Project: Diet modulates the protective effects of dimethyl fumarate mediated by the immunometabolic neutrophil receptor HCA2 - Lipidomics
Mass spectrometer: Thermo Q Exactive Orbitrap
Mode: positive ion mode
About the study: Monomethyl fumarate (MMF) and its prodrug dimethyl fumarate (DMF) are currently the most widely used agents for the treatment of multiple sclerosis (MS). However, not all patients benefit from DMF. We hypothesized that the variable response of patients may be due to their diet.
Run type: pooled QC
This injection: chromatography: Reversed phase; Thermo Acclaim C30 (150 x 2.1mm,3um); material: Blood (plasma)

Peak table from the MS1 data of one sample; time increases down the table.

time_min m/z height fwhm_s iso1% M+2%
10.30 751.5458 3.5e6 27 - -
10.30 1237.3756 3.3e6 14 - -
10.30 1224.3674 2.5e6 14 - -
10.30 1642.6735 2.4e6 18 245 -
10.30 1624.1599 2.1e6 14 72 -
10.30 2034.4559 1.8e6 14 - -
10.30 2021.9538 1.4e6 14 - -
10.30 1250.8813 1.1e6 17 - -
10.35 835.5364 5.9e6 14 - -
10.35 835.6859 5.8e6 14 - -
10.35 924.5703 4.8e6 10 - -
10.35 1629.6637 3.1e6 14 167 -
10.35 1627.1800 1.4e6 21 - -
10.35 1636.1506 1.2e6 17 135 86
10.35 2007.4476 1.1e6 14 - -
10.40 629.5499 1.2e7 14 43 -
10.40 1518.1417 8.8e6 18 84 -
10.40 757.6215 5.2e6 15 - -
10.40 653.5498 4.4e6 14 - -
10.40 906.6042 4.4e6 14 - -
10.40 833.6533 4.0e6 18 - -
10.40 1528.1649 2.7e6 29 132 -
10.40 1490.1157 2.5e6 15 - -
10.40 1660.1444 2.2e6 18 90 -
10.40 2008.9492 1.9e6 21 - -
10.40 1592.6623 1.8e6 21 - -
10.40 1502.1486 1.0e6 25 - -
10.46 1516.1251 1.0e7 12 - -
10.46 792.5881 1.0e7 18 50 -
10.46 843.5833 7.1e6 12 53 -
10.46 1504.1664 6.7e6 12 91 -
10.46 1567.1401 5.1e6 15 - -
10.46 850.5519 3.6e6 18 - -
10.46 2377.7405 3.4e6 26 - -
10.46 1579.6541 3.3e6 21 - -
10.46 1610.1229 3.0e6 18 79 -
10.46 1983.9463 1.6e6 29 - -
10.53 1586.1342 7.1e6 15 - -
10.53 2339.7357 4.1e6 14 - -
10.53 1650.1651 1.8e6 32 89 -
10.53 2337.7274 1.4e6 14 - -
10.60 1900.9512 1.2e7 14 - -
10.60 1900.4490 1.1e7 14 - -
10.60 1542.6464 9.9e6 14 69 -
10.60 1910.9375 7.0e6 14 163 -
10.60 1151.3619 6.6e6 14 129 -
10.60 1162.3568 6.2e6 14 141 -
10.60 1921.9294 6.2e6 14 235 -
10.60 1533.1601 4.8e6 18 - -
10.60 2314.7296 4.7e6 14 270 -
10.60 1520.9627 4.6e6 14 - -
10.60 658.5394 4.1e6 14 - -
10.60 824.6131 3.4e6 32 - -
10.60 1561.1278 3.3e6 18 72 -
10.60 1970.4369 1.4e6 32 - -
10.65 2317.2374 9.6e6 14 - -
10.65 2329.7403 9.3e6 14 59 40
10.65 1934.9380 3.3e6 14 331 -
10.65 798.5435 2.5e6 14 - -
10.65 1559.1854 2.4e6 14 - -
10.65 786.6606 2.2e6 20 - -
10.65 1584.1879 1.4e6 14 - -
10.70 783.6367 1.1e7 13 49 -
10.70 1961.4528 7.2e6 14 - -
10.70 2352.7331 5.7e6 14 125 -
10.70 1950.4573 5.3e6 14 - -
10.70 2355.7535 3.9e6 14 - -
10.70 1569.6671 3.8e6 14 - -
10.70 2353.2383 3.5e6 18 205 -
10.76 1592.1584 1.2e7 20 100 -
10.76 2402.7564 8.5e6 11 109 -
10.76 1606.6755 7.5e6 14 - -
10.76 2391.2545 7.2e6 11 - -
10.76 2380.7758 5.8e6 11 - -
10.76 2391.7552 5.6e6 13 - -
10.76 1480.8858 3.9e6 13 100 -
10.76 2378.7594 3.8e6 22 - -
10.76 1997.4612 3.5e6 14 - -
10.76 1997.9641 1.8e6 20 - -
10.82 795.6102 9.3e6 23 - -
10.82 2427.2653 7.4e6 10 153 -
10.82 757.6244 7.3e6 17 40 -
10.82 792.5566 7.3e6 14 51 -
10.82 2418.2746 7.1e6 10 69 -
10.82 603.5348 6.9e6 17 45 -
10.82 2013.4884 5.8e6 13 101 -
10.82 2419.7903 4.9e6 10 - -
10.82 1612.1500 4.6e6 14 98 62
10.82 815.6143 4.1e6 13 - -
10.82 2433.7890 3.5e6 10 - -
10.82 2401.7524 3.3e6 14 - -
10.82 732.5889 2.2e6 16 - -
10.82 2408.7806 2.0e6 16 - -
10.82 2044.4589 2.0e6 13 134 -
10.82 819.5834 2.0e6 17 - -
10.88 2451.7670 9.9e6 13 - -
10.88 2440.2736 5.5e6 13 197 -
10.88 821.5885 3.6e6 13 67 -
10.88 2444.7678 3.1e6 16 - -
10.88 2836.0847 2.4e6 13 - -
